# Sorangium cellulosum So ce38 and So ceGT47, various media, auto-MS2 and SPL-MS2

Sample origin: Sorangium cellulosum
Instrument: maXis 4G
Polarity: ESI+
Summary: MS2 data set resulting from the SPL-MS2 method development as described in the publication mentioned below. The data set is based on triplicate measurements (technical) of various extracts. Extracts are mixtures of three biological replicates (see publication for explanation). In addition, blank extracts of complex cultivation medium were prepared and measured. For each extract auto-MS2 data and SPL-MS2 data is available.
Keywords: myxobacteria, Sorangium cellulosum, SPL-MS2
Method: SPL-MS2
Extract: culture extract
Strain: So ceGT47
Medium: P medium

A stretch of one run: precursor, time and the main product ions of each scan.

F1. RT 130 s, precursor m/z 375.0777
m/z	183.1503	211.1420	223.1549	228.1131	229.1168	230.1484	231.1231	232.1261	235.1185	242.1432	246.1436	251.1497	263.1108	273.1331	277.1505	281.9096	284.1032	285.1030	301.1296	302.1314	312.1886	367.2070
RA	23	22	51	63	21	38	100	23	19	16	18	31	19	49	47	50	61	16	61	30	20	16

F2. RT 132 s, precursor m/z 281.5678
m/z	178.1338	183.1494	207.1236	211.1430	215.1359	217.1086	223.1552	228.1132	230.1495	231.1243	232.1267	233.1330	235.1194	238.1669	256.1070	261.1440	266.1580	277.1492
RA	11	21	13	18	23	12	17	47	16	100	42	12	32	19	52	11	15	34

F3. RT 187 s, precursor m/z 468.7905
m/z	172.1159	217.1368	233.1285	261.1242	303.1458	303.1775	346.1779	346.6791	347.1794	350.4158	356.1914	366.8943	375.2036	376.1928	386.2128	400.1965	414.2080	415.2258	415.7254	417.2223	431.2025	431.2328
RA	22	86	39	16	36	15	100	26	17	15	19	23	17	19	20	17	24	90	32	16	18	16

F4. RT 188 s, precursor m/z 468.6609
m/z	172.1151	217.1374	218.1408	233.1290	278.1494	303.1439	337.6645	346.1790	346.6790	360.7040	366.8905	368.8843	374.1837	400.1968	403.2193	404.8996	406.2169	415.2257	415.7256	416.2281	417.2247	448.2269
RA	22	100	12	37	18	32	26	60	21	13	15	13	15	26	13	13	15	86	31	16	27	15

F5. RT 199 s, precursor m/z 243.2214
m/z	187.1217	197.1268	215.1201
RA	100	55	62

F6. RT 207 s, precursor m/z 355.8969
m/z	177.0870	195.0879	199.1799	211.1194	212.1219	223.1547	235.1517	239.1139	245.1398	251.1497	263.1487	273.1357	277.1703	280.1746	290.1595	291.1607	296.1343	297.1363	308.1703	314.1454	315.1476	341.1959
RA	10	15	24	15	7	11	7	34	7	16	9	7	16	14	34	10	100	11	41	65	16	7

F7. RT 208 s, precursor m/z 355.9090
m/z	166.0962	193.1082	194.0933	195.0861	199.1794	211.1185	223.1550	234.1242	239.1131	245.1389	247.1553	251.1498	277.1692	280.1760	290.1596	291.1623	296.1347	297.1365	308.1697	309.1731	314.1452	315.1465
RA	8	8	7	10	15	11	12	10	42	13	7	30	9	12	65	8	100	12	48	12	74	13

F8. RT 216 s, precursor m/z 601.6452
m/z	233.1642	261.1586	314.1714	370.1757	371.2292	375.2009	384.9643	390.7521	391.2543	412.1832	427.7084	432.9244	444.2289	487.2950	497.2712	499.2577	499.7580	500.2592	500.7578	516.2687	542.7986	590.3191
RA	58	17	13	15	12	15	12	44	12	11	13	11	12	17	12	100	27	25	14	13	12	13

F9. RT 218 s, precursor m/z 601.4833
m/z	217.1166	233.1634	261.1604	314.1696	341.1785	363.1759	373.8749	374.2090	375.2016	389.9054	440.2459	446.2149	474.2072	498.2417	499.2574	499.7583	500.2564	521.2696	560.2709	561.2687	582.3020	599.3281
RA	12	22	8	19	12	7	13	10	9	8	11	7	10	8	57	14	13	8	12	9	8	100

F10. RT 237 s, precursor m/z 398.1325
m/z	207.1255	221.1406	235.1181	237.1356	240.1323	306.1562	326.7041	327.2091	334.1852	336.7326	380.2139	394.7234
RA	27	25	82	22	22	21	100	70	22	20	22	26

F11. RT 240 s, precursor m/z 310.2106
m/z	245.1245	260.5610	304.1823
RA	99	83	100

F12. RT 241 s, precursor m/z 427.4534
m/z	169.1332	185.1644	186.1667	213.1599	215.1387	216.1420	229.1528	245.1286	326.7048	328.2196	413.7291	414.2336	417.2074	419.9258	420.2572
RA	3	12	3	3	100	15	9	15	4	5	6	3	4	3	4

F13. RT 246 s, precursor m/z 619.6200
m/z	184.1078	199.1798	212.1027	213.0871	213.1059	227.1754	262.0696	279.0974	296.1236	297.1257	330.1439	375.1635	376.1493	377.1526	393.1765	394.1790	395.1803	506.2603
RA	3	3	20	3	3	3	4	9	23	4	5	2	16	4	100	21	3	4

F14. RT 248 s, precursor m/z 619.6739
m/z	184.1077	199.1805	212.1027	213.0860	213.1064	227.1750	262.0698	279.0969	280.0999	296.1233	297.1274	330.1445	375.1659	376.1491	377.1518	393.1762	394.1786	395.1820	506.2579
RA	2	3	21	3	2	2	3	7	2	16	3	4	2	16	3	100	22	3	4

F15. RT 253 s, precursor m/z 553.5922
m/z	183.1492	184.1082	211.1432	212.1026	229.1545	230.1559	244.1273	267.1329	307.1755	308.1591	309.1447	325.1861	326.1697	343.1963	344.1974	377.2155	422.2386	423.2209	440.2489	441.2525	536.3056	537.3088
RA	10	4	22	43	100	14	5	7	8	7	16	54	20	26	7	6	5	6	59	14	13	7

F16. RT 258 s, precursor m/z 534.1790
m/z	199.1794	213.1238	214.1256	239.1145	245.1293	262.1038	308.1695	326.2070	362.8911	374.2274	381.2250	393.2606	409.2219	461.2854	466.2382	469.2706	488.7570	489.2594	489.7612	501.2546	514.8099	532.2828
RA	17	100	15	16	18	10	19	11	10	16	8	8	11	18	9	11	37	22	11	9	10	8

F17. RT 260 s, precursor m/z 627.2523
m/z	177.0862	216.0974	217.1182	219.1482	228.1342	234.1077	247.1439	267.1487	268.1522	276.1330	295.1435	296.1460	304.1653	315.1650	333.1766	347.2056	375.2009	394.2125	423.2031	451.2338	494.2742	522.2692
RA	6	8	7	7	17	10	6	86	15	9	100	18	11	6	34	6	11	16	12	16	8	9

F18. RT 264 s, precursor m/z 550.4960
m/z	226.1544	230.1496	244.1292	254.1496	269.1605	311.1704	355.7109	391.2499	391.7513	398.2765	405.2460	405.7505	443.2637	448.7640	449.2581	457.7672	458.2699	458.7697	478.7569	481.3127	528.3469	538.3341
RA	8	9	9	28	9	11	7	27	15	10	7	9	8	7	12	100	59	17	8	8	7	7

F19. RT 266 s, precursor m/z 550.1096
m/z	217.1369	254.1502	269.1562	287.1714	319.8789	340.2052	382.2389	391.2495	391.7484	400.2595	405.2490	439.2909	440.2477	441.0017	457.7673	458.2688	458.7672	478.2569	478.9416	503.3135	540.3101	541.7746
RA	9	10	13	8	8	12	9	30	10	8	10	19	8	17	100	42	19	8	10	8	12	20

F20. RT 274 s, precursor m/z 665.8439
m/z	184.1080	201.1235	212.1024	229.1543	230.1567	264.1338	283.1419	325.1852	325.2198	326.1700	343.1972	387.2361	405.2123	423.2255	440.2127	440.2487	441.2503	529.3057	553.3303	554.9539	597.2908	656.8625
RA	8	10	50	100	13	10	9	8	9	11	10	9	8	9	10	97	19	9	8	8	10	10

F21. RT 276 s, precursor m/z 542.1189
m/z	183.1131	186.1229	200.1390	211.1087	228.1340	229.1368	231.1690	251.1215	283.1761	284.1788	296.1957	341.2160	343.1611	359.2634	368.2645	393.2142	396.2608	397.2626	398.2013	457.2041	513.3373	514.3411
RA	10	15	20	14	79	16	13	17	100	26	11	10	13	13	11	10	42	10	19	8	55	15

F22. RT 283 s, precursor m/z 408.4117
m/z	166.0861	167.0901	186.0922	192.0667	197.1284	198.1117	198.1328	212.1026	225.1233	232.0956	243.1336	244.1349	279.1699	280.1737	345.1817	377.7099	378.2099	378.7144	390.2025	391.1834
RA	27	4	8	4	11	12	4	6	20	8	100	12	60	11	24	24	12	4	7	10

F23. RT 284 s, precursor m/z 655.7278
m/z	201.1050	229.1001	233.1643	251.1045	276.1699	288.1368	299.1341	330.1475	348.1580	349.1598	384.2223	407.2106	412.2181	435.1886	472.7350	481.7386	521.2604	530.2651	538.2612	556.2695	557.7855	558.2826
RA	35	59	14	20	49	20	30	30	100	23	20	31	22	20	16	22	17	25	20	27	17	15

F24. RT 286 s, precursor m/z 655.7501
m/z	201.1063	229.0997	251.1049	276.1705	299.1352	330.1461	348.1577	349.1604	384.2212	407.2104	408.2149	412.2177	413.2204	439.2887	469.2413	472.7366	481.7377	530.2661	556.2767	557.7879	558.2891	646.3102
RA	20	35	25	49	18	22	100	18	24	26	16	16	15	17	18	32	16	31	22	22	23	17

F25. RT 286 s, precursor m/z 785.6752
m/z	254.1489	271.1369	301.1275	329.1810	330.1841	358.1493	368.1903	411.2147	429.2239	430.2250	439.2926	457.2175	458.2222	515.2600	526.2783	554.2674	570.3218	571.3240	682.3675	710.3589	711.3626	782.4752
RA	9	5	5	100	12	8	6	5	23	11	6	12	5	6	5	7	16	12	6	10	7	5

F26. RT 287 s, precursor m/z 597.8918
m/z	183.1502	184.1485	199.1794	200.1834	203.1401	211.1430	212.1454	227.1750	244.1283	282.1819	298.2121	300.1913	301.1950	371.2282	407.2076	431.2170	440.2470	474.2365	480.3530	482.7564	483.2612	483.7570
RA	16	6	29	6	11	26	8	35	18	12	8	100	30	29	6	6	7	7	7	12	15	6

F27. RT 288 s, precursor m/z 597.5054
m/z	169.0971	183.1492	199.1815	203.1403	211.1445	227.1743	228.1795	244.1298	282.1802	298.2121	300.1917	301.1939	310.1752	371.2272	372.2300	394.9043	395.2630	439.2898	508.3466	525.7899	561.9826	562.3201
RA	7	13	15	8	22	17	4	4	9	13	100	18	4	39	6	5	6	5	4	5	5	5

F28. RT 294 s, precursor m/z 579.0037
m/z	203.1212	229.1179	231.1162	233.0960	261.0899	300.0993	318.1111	327.2032	360.1598	385.2092	399.1696	417.1805	430.2515	430.7536	434.2339	483.2873	483.7868	487.7660	518.2781	532.2634	533.3022	544.3074
RA	100	22	27	22	20	19	28	26	33	19	16	20	68	39	22	37	28	16	24	16	30	25

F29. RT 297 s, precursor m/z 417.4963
m/z	159.0938	185.1645	186.1687	188.0707	189.0723	205.0965	206.0994	213.1594	258.1623	304.1646	305.1677
RA	5	65	10	100	10	58	10	26	6	33	10

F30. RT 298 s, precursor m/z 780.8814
m/z	237.1217	265.1184	269.1127	276.1694	312.1369	330.1477	370.1601	407.2106	483.2846	483.7870	540.3085	540.8087	557.7892	598.2527	631.3610	631.8616	632.3620	646.3101	646.8113	727.8420	728.3458	771.8593
RA	32	22	78	41	22	22	31	30	42	31	32	26	22	56	100	50	24	24	30	23	23	31
